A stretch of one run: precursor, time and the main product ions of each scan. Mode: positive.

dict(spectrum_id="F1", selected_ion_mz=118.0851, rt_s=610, productMz=np.array([94.9296, 118.0860]), i=np.array([104, 1000]))

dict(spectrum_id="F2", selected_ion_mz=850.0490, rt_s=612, productMz=np.array([135.1041, 161.0253, 207.9416, 216.0059, 243.9380, 249.8886, 256.9485, 317.9410, 319.9135, 333.1963, 339.9472, 360.9294, 370.9743, 385.2002, 451.9504, 547.1483, 549.8137, 575.6776, 583.9833, 598.5832, 635.9597, 655.9957, 675.9872, 693.9766, 694.0233, 746.7221, 750.3299, 766.0528, 766.3015, 784.7787, 785.9890, 808.0061, 808.9954, 810.0000, 813.7833, 850.0425]), i=np.array([96, 142, 114, 100, 59, 82, 96, 91, 68, 105, 87, 73, 119, 68, 87, 68, 100, 64, 105, 87, 114, 114, 64, 73, 110, 82, 96, 91, 68, 78, 78, 1000, 260, 169, 73, 448]))

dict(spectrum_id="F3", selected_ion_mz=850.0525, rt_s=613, productMz=np.array([185.9459, 205.0151, 236.9401, 241.9525, 243.9359, 246.9162, 247.9249, 253.9797, 279.9880, 281.9030, 318.9048, 339.9526, 347.1096, 348.3036, 388.9751, 444.8082, 506.7625, 541.0328, 542.9709, 577.9429, 581.9769, 583.5580, 592.9842, 594.0312, 624.6273, 643.0935, 665.7393, 698.6397, 722.8532, 755.9247, 761.8771, 776.8163, 784.1109, 807.9960, 848.2216, 850.0513]), i=np.array([79, 61, 42, 58, 76, 55, 103, 42, 89, 42, 45, 92, 58, 47, 45, 50, 50, 58, 55, 61, 76, 79, 55, 61, 63, 50, 45, 53, 58, 58, 79, 68, 58, 1000, 50, 229]))

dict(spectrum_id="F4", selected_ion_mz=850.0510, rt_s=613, productMz=np.array([182.9688, 209.8464, 210.9382, 227.9257, 235.9863, 236.9554, 240.0990, 243.9479, 245.9328, 297.9128, 299.0608, 299.9256, 319.9307, 322.9306, 337.0567, 359.9434, 440.0007, 471.9714, 563.9789, 655.9655, 675.9905, 679.8488, 683.9663, 740.8134, 765.9350, 792.0033, 808.0057, 808.9914, 822.8790, 850.0540]), i=np.array([113, 71, 80, 88, 101, 105, 80, 130, 80, 80, 76, 76, 55, 67, 67, 76, 71, 88, 88, 84, 71, 84, 92, 84, 50, 71, 1000, 156, 80, 143]))

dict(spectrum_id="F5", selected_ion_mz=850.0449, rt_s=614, productMz=np.array([161.0250, 179.0146, 180.1069, 202.9330, 213.0009, 227.9203, 233.9830, 241.9411, 245.9376, 254.0214, 299.9252, 304.9199, 308.1892, 378.9435, 391.9160, 429.0840, 431.9551, 432.9349, 482.2703, 488.8761, 510.1684, 635.8622, 655.9655, 669.5215, 694.0257, 703.8584, 716.7001, 720.2355, 758.9545, 765.6939, 792.9239, 808.0060, 809.0555, 810.0210, 833.5461, 846.9854]), i=np.array([62, 115, 58, 81, 73, 119, 65, 85, 65, 96, 62, 62, 81, 88, 73, 73, 127, 58, 69, 112, 54, 77, 104, 73, 73, 77, 58, 154, 73, 62, 88, 1000, 85, 127, 88, 73]))

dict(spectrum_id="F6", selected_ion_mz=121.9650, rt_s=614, productMz=np.array([115.0037, 116.9775, 121.9646]), i=np.array([38, 66, 1000]))

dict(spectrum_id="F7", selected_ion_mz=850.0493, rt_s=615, productMz=np.array([158.9628, 190.0738, 193.9959, 212.9153, 220.0379, 220.9651, 241.9435, 245.9340, 299.9228, 319.9270, 349.7190, 378.9782, 451.9545, 462.7808, 543.9681, 563.9697, 627.9708, 657.9774, 675.9826, 713.2607, 737.9650, 807.9958, 808.0704, 808.9924, 810.0266, 850.0487]), i=np.array([63, 79, 73, 86, 116, 56, 79, 40, 122, 83, 53, 56, 86, 66, 53, 79, 53, 46, 59, 40, 36, 1000, 99, 172, 89, 281]))

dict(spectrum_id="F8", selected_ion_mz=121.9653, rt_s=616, productMz=np.array([121.8306, 121.8818, 121.9640, 122.0660, 122.1385, 122.1604]), i=np.array([55, 44, 1000, 68, 55, 48]))

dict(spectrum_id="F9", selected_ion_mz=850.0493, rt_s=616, productMz=np.array([141.0300, 159.0022, 205.0099, 215.9647, 243.0302, 248.9041, 276.9665, 289.9406, 297.6842, 319.9262, 360.0764, 391.9535, 392.7583, 433.9548, 434.9909, 456.9644, 542.8608, 583.9669, 635.9664, 675.8655, 675.9825, 695.9903, 758.8287, 765.9444, 787.9736, 808.0021, 808.9766, 810.0094, 846.9475, 850.0446]), i=np.array([94, 150, 89, 146, 117, 75, 103, 103, 61, 52, 155, 89, 108, 66, 70, 103, 85, 75, 160, 61, 56, 66, 113, 70, 56, 1000, 174, 197, 113, 113]))

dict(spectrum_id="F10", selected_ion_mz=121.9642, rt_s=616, productMz=np.array([98.9409, 121.9655]), i=np.array([42, 1000]))

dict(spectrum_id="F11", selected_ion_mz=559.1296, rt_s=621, productMz=np.array([150.9804, 166.9727, 192.0756, 223.0493, 224.0582, 225.0410, 226.0597, 267.9851, 277.9370, 281.0790, 287.0024, 299.8493, 300.0742, 332.8691, 341.1534, 371.1291, 373.1000, 375.1190, 376.9505, 429.0904, 439.1132, 447.8525, 485.1863, 519.1425, 525.7046, 534.8525, 552.6959, 556.8796, 559.1312]), i=np.array([26, 15, 26, 15, 23, 53, 19, 22, 22, 23, 21, 12, 25, 17, 24, 16, 142, 22, 23, 22, 18, 17, 17, 21, 21, 12, 15, 14, 1000]))

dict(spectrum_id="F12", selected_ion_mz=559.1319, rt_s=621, productMz=np.array([151.0374, 193.1236, 221.1167, 221.1429, 223.0582, 225.0469, 286.0049, 287.0068, 288.9930, 299.0591, 300.0567, 324.0724, 325.1357, 327.8217, 353.2874, 355.0778, 358.0565, 360.0473, 371.1065, 372.0992, 377.1058, 383.8923, 393.2532, 406.3153, 430.8619, 464.2755, 485.1959, 488.5045, 511.0167, 514.9803, 516.2031, 522.1316, 552.1252, 552.4922, 555.9537, 559.1305]), i=np.array([23, 21, 19, 16, 34, 20, 29, 17, 16, 17, 18, 18, 15, 17, 20, 18, 15, 19, 58, 19, 23, 30, 23, 16, 20, 16, 17, 18, 20, 16, 16, 18, 20, 37, 20, 1000]))

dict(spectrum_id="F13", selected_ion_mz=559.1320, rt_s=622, productMz=np.array([115.0815, 126.9459, 140.0713, 157.0154, 203.1787, 223.0596, 227.0389, 238.9829, 301.0530, 334.0287, 342.9989, 362.1561, 371.1090, 373.1014, 375.0937, 388.8525, 432.8330, 447.1246, 448.7812, 483.1537, 484.8613, 516.8176, 524.2876, 529.2672, 549.8063, 553.4765, 556.4911, 559.1306]), i=np.array([30, 22, 38, 37, 58, 50, 90, 21, 34, 27, 18, 21, 34, 35, 26, 35, 27, 34, 37, 18, 32, 22, 37, 18, 18, 24, 19, 1000]))

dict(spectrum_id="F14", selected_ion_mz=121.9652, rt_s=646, productMz=np.array([109.0188, 110.0152, 111.0013, 121.9649]), i=np.array([103, 73, 69, 1000]))

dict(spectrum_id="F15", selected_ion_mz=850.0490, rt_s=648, productMz=np.array([168.0352, 175.9866, 200.0221, 210.9172, 233.9758, 243.9511, 245.9348, 246.9243, 277.1730, 311.1422, 313.1974, 320.9156, 328.9215, 330.9926, 340.9063, 391.9500, 462.0089, 463.9730, 482.9850, 538.8606, 539.9139, 543.9575, 547.9550, 563.9634, 569.7419, 586.9642, 607.9704, 635.9697, 655.9857, 675.9766, 717.9919, 807.9357, 808.0034, 809.0010, 813.2384, 813.3872]), i=np.array([70, 105, 97, 62, 97, 112, 70, 124, 62, 70, 66, 93, 43, 93, 74, 78, 101, 47, 50, 74, 81, 128, 74, 116, 93, 109, 43, 62, 85, 140, 66, 112, 1000, 109, 43, 70]))

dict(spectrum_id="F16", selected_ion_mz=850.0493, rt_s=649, productMz=np.array([140.0619, 156.0411, 173.9882, 185.9460, 229.8960, 319.9147, 319.9413, 344.2302, 347.8893, 369.8004, 388.9916, 402.7894, 441.9898, 515.4186, 621.8756, 655.9585, 675.9345, 676.9750, 681.0288, 693.9957, 714.1359, 740.6970, 787.0544, 789.9995, 805.5601, 807.0787, 807.9990, 809.0107, 810.0115, 834.0704]), i=np.array([122, 130, 59, 76, 109, 92, 118, 101, 59, 101, 50, 92, 46, 84, 80, 63, 71, 71, 80, 147, 63, 101, 63, 67, 59, 71, 1000, 156, 80, 80]))

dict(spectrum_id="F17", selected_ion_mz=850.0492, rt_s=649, productMz=np.array([184.8844, 186.8890, 228.9059, 236.9530, 289.9987, 292.9172, 297.9462, 319.9328, 320.9203, 339.9334, 401.9238, 411.9135, 411.9475, 427.1631, 431.9519, 440.0144, 449.9616, 488.8049, 489.6764, 500.0093, 520.8040, 526.9167, 533.2199, 621.9491, 655.9653, 676.9914, 695.9896, 789.9758, 807.4520, 807.9990, 808.9581, 809.9766, 810.0423]), i=np.array([69, 73, 138, 81, 69, 69, 122, 81, 110, 98, 102, 45, 53, 49, 73, 65, 85, 69, 77, 65, 57, 77, 69, 49, 65, 159, 53, 45, 45, 1000, 69, 69, 45]))

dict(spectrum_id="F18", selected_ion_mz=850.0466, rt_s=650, productMz=np.array([140.0660, 161.0326, 183.9504, 210.9205, 215.9940, 232.9271, 245.9347, 246.9174, 257.9355, 292.8203, 294.8584, 303.9897, 319.9635, 321.9155, 335.9419, 341.8928, 344.9457, 411.9466, 433.9493, 464.0285, 471.9547, 502.8934, 541.9586, 577.9282, 593.9734, 605.0358, 646.7028, 653.5447, 655.9656, 677.0063, 693.9894, 790.9830, 807.9990, 808.9562, 809.0121, 850.0510]), i=np.array([87, 135, 130, 97, 77, 217, 222, 145, 101, 121, 126, 116, 92, 77, 111, 130, 68, 68, 101, 101, 77, 92, 111, 97, 82, 188, 101, 72, 121, 130, 150, 77, 1000, 72, 164, 135]))

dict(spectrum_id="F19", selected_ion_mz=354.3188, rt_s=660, productMz=np.array([95.0176, 103.0567, 107.0519, 111.1167, 113.0280, 130.0898, 131.0884, 140.0902, 145.0979, 147.0787, 153.9360, 163.1159, 171.9447, 177.1352, 183.1554, 187.1478, 215.9942, 225.1635, 228.9449, 264.8660, 279.0826, 285.8871, 304.2713, 308.9049, 310.9182, 313.2834, 314.2929, 326.6914, 329.2864, 331.3018, 332.2188, 332.3078, 333.2960, 339.2868, 349.3062, 354.3163]), i=np.array([74, 85, 81, 89, 81, 124, 186, 66, 54, 116, 74, 97, 54, 74, 85, 70, 97, 85, 70, 128, 109, 54, 89, 81, 97, 205, 140, 89, 74, 1000, 43, 221, 97, 85, 74, 225]))

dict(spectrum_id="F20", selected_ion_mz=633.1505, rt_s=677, productMz=np.array([155.0026, 184.8769, 208.1024, 225.0590, 235.9680, 267.9931, 272.9717, 287.0028, 296.0946, 297.0801, 300.8361, 301.0616, 328.9738, 355.0642, 356.0699, 357.0374, 361.0118, 373.1104, 429.2123, 430.0898, 445.1158, 446.8405, 447.1100, 482.2473, 495.2259, 500.7504, 515.4678, 548.2509, 607.5292, 618.6808, 624.6628, 629.4882, 630.0692, 631.5343, 631.5739, 633.1478]), i=np.array([35, 24, 33, 36, 27, 22, 46, 60, 30, 35, 44, 27, 24, 36, 46, 24, 22, 33, 19, 22, 27, 25, 27, 30, 22, 22, 33, 17, 33, 43, 35, 32, 30, 25, 27, 1000]))

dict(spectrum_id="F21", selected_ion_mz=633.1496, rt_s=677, productMz=np.array([197.0221, 209.0268, 226.0536, 268.9831, 269.9758, 270.9755, 281.0533, 285.0040, 285.9962, 298.0841, 299.0525, 329.0377, 355.0926, 357.0784, 358.0784, 371.0999, 372.0987, 373.0965, 374.1052, 415.0384, 431.0889, 439.8300, 447.1147, 467.2195, 478.6639, 504.8182, 563.6309, 566.8990, 570.9459, 590.9820, 613.8834, 615.4536, 628.1713, 630.9309, 631.3725, 633.1511]), i=np.array([14, 11, 16, 17, 15, 15, 15, 34, 11, 17, 13, 14, 13, 16, 11, 46, 26, 35, 18, 15, 30, 12, 34, 17, 13, 14, 13, 19, 13, 16, 19, 13, 14, 13, 16, 1000]))

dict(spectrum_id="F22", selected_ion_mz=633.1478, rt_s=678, productMz=np.array([169.0517, 184.8888, 220.1234, 223.0581, 227.0327, 227.0617, 299.0598, 301.0632, 302.8268, 328.9153, 353.7090, 355.0668, 357.0771, 358.0663, 359.0675, 361.0251, 362.1953, 371.1019, 371.1364, 372.1048, 373.0816, 374.0956, 375.1078, 429.0896, 447.1388, 508.2415, 512.4965, 561.4186, 579.9521, 589.7248, 626.4286, 630.1810, 630.2933, 631.0350, 631.2766, 633.1489]), i=np.array([10, 9, 10, 20, 12, 12, 24, 14, 17, 8, 11, 8, 11, 11, 13, 11, 9, 10, 14, 57, 21, 11, 11, 10, 11, 9, 16, 12, 10, 10, 11, 10, 11, 10, 8, 1000]))

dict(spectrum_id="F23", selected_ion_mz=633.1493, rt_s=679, productMz=np.array([88.9791, 141.0934, 179.0779, 217.0038, 270.9519, 302.0589, 331.8435, 338.1058, 359.0147, 363.0357, 370.7544, 373.0911, 374.0757, 374.1090, 376.0862, 429.1004, 447.1244, 484.6883, 509.8668, 531.9500, 547.8503, 550.8994, 587.5527, 611.2679, 621.7455, 629.4410, 631.4286, 633.1486]), i=np.array([21, 42, 34, 34, 28, 23, 26, 33, 28, 41, 29, 72, 42, 18, 21, 31, 55, 28, 28, 38, 31, 20, 44, 57, 29, 29, 21, 1000]))

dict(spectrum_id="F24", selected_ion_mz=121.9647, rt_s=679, productMz=np.array([121.9652, 122.0740, 122.0956]), i=np.array([1000, 52, 123]))

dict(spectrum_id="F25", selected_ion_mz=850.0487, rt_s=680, productMz=np.array([87.9792, 137.0573, 152.9989, 182.9626, 202.9681, 212.9154, 225.9361, 236.9512, 245.9617, 279.1932, 299.9244, 313.0755, 318.9205, 327.9008, 328.9590, 338.9344, 370.0881, 410.9557, 411.9346, 436.8640, 451.9525, 466.9792, 474.8051, 535.0196, 540.7068, 563.9415, 563.9835, 675.9884, 693.9814, 808.0013, 809.0089, 812.7424, 839.7274, 850.0603]), i=np.array([171, 106, 85, 70, 65, 80, 101, 126, 106, 106, 90, 151, 95, 90, 85, 85, 101, 101, 101, 95, 116, 95, 101, 85, 70, 55, 171, 256, 90, 1000, 256, 55, 111, 322]))

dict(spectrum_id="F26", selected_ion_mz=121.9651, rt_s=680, productMz=np.array([80.9356, 121.9655]), i=np.array([50, 1000]))

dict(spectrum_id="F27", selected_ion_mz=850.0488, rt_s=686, productMz=np.array([131.9697, 133.0878, 151.1116, 245.9309, 257.0940, 258.0637, 289.9355, 297.9506, 357.8884, 370.9728, 390.9464, 437.9685, 460.0048, 462.1974, 466.3454, 469.9490, 479.9831, 497.2960, 501.7451, 522.8983, 544.8794, 552.7893, 552.8810, 563.9014, 563.9820, 568.5382, 635.8997, 643.7960, 675.9784, 676.9844, 685.0015, 807.8630, 807.9965, 808.3195, 809.0070, 850.0516]), i=np.array([78, 59, 65, 205, 62, 124, 65, 98, 72, 68, 72, 59, 65, 78, 59, 78, 81, 62, 55, 104, 78, 65, 62, 55, 55, 81, 55, 68, 101, 55, 55, 72, 1000, 91, 140, 134]))

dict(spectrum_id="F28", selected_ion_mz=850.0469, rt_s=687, productMz=np.array([176.9920, 185.9510, 210.9167, 246.9202, 255.9940, 267.9117, 285.8161, 291.9356, 297.1189, 299.9287, 317.9502, 319.9328, 320.9220, 334.9719, 338.9327, 409.8869, 500.9991, 537.1483, 549.6923, 550.8464, 563.9683, 594.0212, 611.6908, 633.0073, 639.2668, 675.9766, 676.0157, 687.1567, 731.2745, 807.9989, 808.0659, 809.0231, 809.9147, 850.0377]), i=np.array([41, 63, 123, 56, 100, 67, 86, 138, 86, 67, 112, 97, 82, 41, 67, 67, 67, 89, 41, 71, 78, 45, 52, 56, 78, 126, 52, 74, 104, 1000, 138, 178, 67, 86]))

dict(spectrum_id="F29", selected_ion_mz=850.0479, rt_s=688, productMz=np.array([193.0879, 195.0130, 227.9200, 236.9643, 238.9440, 243.9217, 245.9346, 245.9679, 258.9563, 312.8572, 320.9859, 330.9879, 342.8615, 359.9405, 382.7244, 431.9504, 438.0902, 451.9669, 492.3789, 556.3079, 563.9730, 571.7480, 590.7021, 593.3242, 608.0034, 672.7321, 705.6725, 766.7866, 798.8377, 800.4810, 802.1384, 807.7659, 807.8484, 807.9995, 808.9989, 811.0142]), i=np.array([40, 36, 66, 36, 78, 45, 47, 76, 45, 45, 52, 57, 40, 50, 38, 47, 43, 59, 78, 38, 47, 55, 50, 50, 50, 69, 40, 43, 36, 38, 45, 36, 45, 1000, 107, 45]))

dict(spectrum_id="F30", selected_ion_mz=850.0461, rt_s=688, productMz=np.array([151.0132, 170.9889, 175.9894, 212.9238, 233.1130, 243.9354, 245.9370, 248.9113, 254.9684, 299.9271, 304.0719, 323.1245, 338.8648, 357.9550, 377.2224, 388.9799, 439.9877, 466.9757, 525.6688, 540.0703, 543.9446, 561.9816, 563.9840, 583.9565, 610.8500, 660.6673, 664.9208, 675.9783, 688.6115, 709.6224, 763.7194, 791.0325, 807.9264, 808.0015, 809.0313, 850.0484]), i=np.array([133, 68, 65, 65, 71, 102, 105, 61, 71, 51, 92, 75, 112, 82, 71, 65, 75, 54, 51, 48, 102, 61, 54, 61, 65, 65, 51, 68, 75, 58, 54, 54, 102, 1000, 180, 340]))

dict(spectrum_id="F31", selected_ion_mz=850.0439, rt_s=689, productMz=np.array([87.9757, 164.9573, 189.9454, 239.1247, 245.9348, 319.9384, 328.9697, 339.9398, 429.9469, 440.0017, 443.7780, 446.2209, 454.9512, 481.2348, 495.0193, 515.8423, 519.4021, 523.9688, 543.9606, 561.9976, 592.6895, 651.5289, 675.9883, 676.9728, 681.0103, 684.9440, 693.9836, 706.6520, 707.0477, 739.9795, 786.6784, 808.0027, 808.0773, 808.3615, 808.9901, 809.0331]), i=np.array([69, 90, 132, 59, 257, 56, 59, 59, 66, 56, 66, 56, 80, 80, 128, 45, 45, 83, 66, 87, 52, 52, 122, 76, 59, 80, 177, 62, 115, 52, 83, 1000, 66, 59, 205, 236]))

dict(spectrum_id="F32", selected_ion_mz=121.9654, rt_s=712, productMz=np.array([121.9648, 122.0975]), i=np.array([1000, 50]))

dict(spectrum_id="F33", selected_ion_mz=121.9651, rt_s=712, productMz=np.array([80.9447, 97.9662, 121.9664]), i=np.array([62, 67, 1000]))

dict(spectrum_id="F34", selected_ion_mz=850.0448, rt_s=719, productMz=np.array([162.9152, 193.0742, 227.9229, 238.9783, 246.0170, 255.9776, 285.9542, 299.9223, 325.0854, 337.9437, 385.1729, 431.9388, 472.7676, 474.2242, 474.6774, 486.8655, 539.5632, 543.9512, 549.7713, 560.5212, 578.0826, 635.5541, 652.8756, 655.9725, 676.9597, 677.8845, 719.9474, 784.8220, 793.9261, 801.8488, 805.7078, 807.9980, 808.7103, 809.0160, 811.8840, 826.9617]), i=np.array([82, 75, 179, 60, 71, 97, 93, 71, 78, 60, 90, 67, 41, 75, 48, 101, 56, 75, 101, 56, 71, 52, 86, 48, 78, 63, 56, 56, 71, 48, 56, 1000, 93, 101, 78, 90]))

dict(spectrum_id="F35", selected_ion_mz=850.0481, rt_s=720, productMz=np.array([169.9925, 185.9469, 236.8374, 256.9741, 278.2182, 283.1272, 304.9296, 319.9543, 340.9173, 342.0543, 344.1464, 365.1324, 369.3576, 416.9969, 431.9438, 461.3036, 543.9642, 558.9580, 561.9681, 562.9977, 591.1574, 593.9951, 597.6273, 655.9893, 675.8984, 675.9774, 676.9900, 678.6487, 690.9820, 710.9699, 789.9826, 794.8632, 807.8707, 807.9961, 809.0005, 850.0534]), i=np.array([101, 76, 58, 58, 76, 86, 68, 76, 68, 79, 115, 76, 65, 58, 173, 68, 169, 61, 58, 58, 65, 68, 58, 61, 86, 137, 86, 101, 61, 58, 94, 58, 108, 1000, 216, 205]))

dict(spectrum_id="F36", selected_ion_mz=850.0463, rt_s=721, productMz=np.array([134.0300, 178.9024, 184.8905, 195.1487, 225.0725, 243.9395, 245.9398, 261.9880, 286.0056, 311.8272, 317.7892, 333.7898, 337.9456, 348.9682, 385.1019, 392.1159, 411.8063, 426.1961, 451.9438, 451.9743, 463.7811, 465.1503, 467.7347, 482.9946, 488.7393, 563.9598, 651.5629, 673.3242, 676.9745, 684.6091, 807.9941, 808.0740, 808.9964, 811.0716, 847.7953, 850.0520]), i=np.array([62, 97, 126, 67, 53, 56, 94, 91, 53, 70, 53, 67, 62, 65, 67, 67, 56, 53, 91, 79, 53, 56, 62, 79, 65, 53, 56, 109, 73, 73, 1000, 103, 94, 65, 82, 182]))

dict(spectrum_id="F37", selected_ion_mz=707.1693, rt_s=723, productMz=np.array([167.0555, 215.9964, 223.8843, 225.0727, 227.0140, 286.9984, 292.2369, 299.0652, 299.0929, 327.7717, 335.1204, 354.1010, 355.9186, 356.0746, 359.0246, 361.0304, 363.8635, 372.1055, 373.0939, 375.0932, 395.3120, 416.0554, 431.0687, 441.2686, 445.1281, 447.1223, 451.9654, 474.3037, 486.1082, 533.7878, 552.7331, 560.5259, 622.0242, 661.9796, 704.5400, 707.1714]), i=np.array([23, 22, 23, 22, 23, 19, 27, 26, 23, 25, 33, 23, 19, 29, 33, 22, 22, 36, 19, 25, 21, 36, 33, 33, 32, 36, 23, 31, 20, 33, 24, 26, 65, 27, 20, 1000]))

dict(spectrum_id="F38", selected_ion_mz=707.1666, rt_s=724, productMz=np.array([82.9438, 158.0875, 167.9742, 169.0545, 184.8877, 224.8262, 225.0542, 243.0228, 282.0440, 285.0258, 286.9825, 297.0852, 298.0866, 300.0461, 355.0662, 357.0792, 359.0240, 371.1215, 372.0973, 373.1029, 374.1043, 375.0948, 430.0799, 431.0777, 431.1280, 436.2006, 447.1086, 505.1131, 549.8696, 566.0520, 579.9673, 684.9847, 691.8638, 696.0013, 704.4446, 707.1685]), i=np.array([11, 16, 13, 11, 12, 11, 12, 11, 11, 11, 17, 11, 12, 12, 18, 13, 12, 18, 21, 17, 37, 12, 15, 17, 12, 13, 27, 16, 14, 13, 13, 16, 14, 14, 12, 1000]))

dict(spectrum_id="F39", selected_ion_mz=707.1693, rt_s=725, productMz=np.array([90.9797, 148.0448, 174.9755, 184.8874, 207.0293, 208.8967, 227.0265, 242.9855, 255.1400, 270.9741, 271.1538, 283.0334, 297.0762, 298.1026, 299.0692, 300.0678, 303.0069, 312.7620, 328.9645, 335.1024, 356.0807, 358.0697, 371.1172, 373.1009, 404.8678, 429.0868, 430.0815, 432.0826, 447.1206, 448.1208, 539.2910, 569.2663, 579.9850, 644.4457, 664.1096, 707.1684]), i=np.array([14, 14, 26, 13, 22, 13, 34, 20, 19, 15, 16, 24, 44, 14, 37, 14, 13, 16, 13, 17, 18, 13, 31, 70, 20, 14, 17, 29, 14, 18, 20, 20, 29, 15, 14, 1000]))

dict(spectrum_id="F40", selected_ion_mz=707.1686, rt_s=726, productMz=np.array([91.0559, 189.0151, 193.0886, 267.0103, 300.0530, 356.3191, 372.7626, 383.0239, 432.9998, 447.1312, 471.5542, 514.7693, 526.7331, 532.6936, 536.8503, 541.4534, 579.3168, 579.9492, 664.0817, 665.1072, 697.8201, 704.4855, 707.1695]), i=np.array([103, 98, 125, 152, 49, 76, 89, 76, 76, 54, 67, 80, 54, 76, 107, 89, 98, 116, 58, 62, 76, 67, 1000]))

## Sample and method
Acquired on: maXis 4G
Run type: blank
Project: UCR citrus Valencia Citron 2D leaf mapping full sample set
